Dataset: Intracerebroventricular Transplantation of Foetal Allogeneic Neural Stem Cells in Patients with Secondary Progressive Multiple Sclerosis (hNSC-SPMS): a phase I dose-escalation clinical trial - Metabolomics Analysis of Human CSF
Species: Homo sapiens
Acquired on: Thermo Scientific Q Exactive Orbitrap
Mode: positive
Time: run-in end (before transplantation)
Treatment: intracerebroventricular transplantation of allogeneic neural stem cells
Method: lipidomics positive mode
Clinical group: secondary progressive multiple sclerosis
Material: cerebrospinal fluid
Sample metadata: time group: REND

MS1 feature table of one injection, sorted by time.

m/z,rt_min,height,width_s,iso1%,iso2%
891.2768,2.53,1.4e5,5,-,-
658.2043,2.53,1.4e5,5,-,-
565.0711,2.53,9.9e4,8,-,-
251.1276,2.53,9.8e4,14,-,-
492.4045,2.53,9.5e4,11,-,-
261.1483,2.53,9.4e4,10,-,-
803.5416,2.53,8.8e4,6,-,-
639.1613,2.53,6.8e4,8,-,-
464.3732,2.53,5.8e4,9,-,-
495.2697,2.53,4.1e4,14,-,-
190.0497,2.53,3.8e4,6,-,-
850.2499,2.55,1.8e5,5,-,-
429.2399,2.55,1.5e5,14,27,-
651.1444,2.55,1.1e5,5,-,-
772.2905,2.55,1.1e5,8,-,-
259.1902,2.55,7.5e4,6,-,-
454.2925,2.55,6.1e4,10,-,-
482.4053,2.55,3.4e4,142,-,-
185.1286,2.55,2.9e4,75,-,-
695.0955,2.57,9.1e4,5,-,-
852.2283,2.59,6.6e4,5,73,-
894.2540,2.59,4.2e4,9,-,-
508.1901,2.62,6.9e4,14,-,-
634.1489,2.62,3.8e4,13,-,-
312.3260,2.64,7.0e4,8,-,-
729.1869,2.64,6.4e4,6,-,-
360.3236,2.66,2.4e5,8,23,-
669.1536,2.66,1.5e5,6,59,53
321.3153,2.66,1.0e5,9,-,-
647.1651,2.66,9.7e4,6,-,-
670.2424,2.66,6.9e4,6,-,-
262.9817,2.66,5.2e4,50,-,-
521.1836,2.66,5.0e4,36,43,-
396.3948,2.66,3.9e4,9,-,-
154.0976,2.66,2.6e4,64,-,-
797.1611,2.68,6.2e4,5,-,-
368.4250,2.68,5.2e4,16,-,-
271.2267,2.68,2.3e4,126,-,-
155.1180,2.68,2.2e4,43,-,-
781.1885,2.70,1.8e5,8,-,-
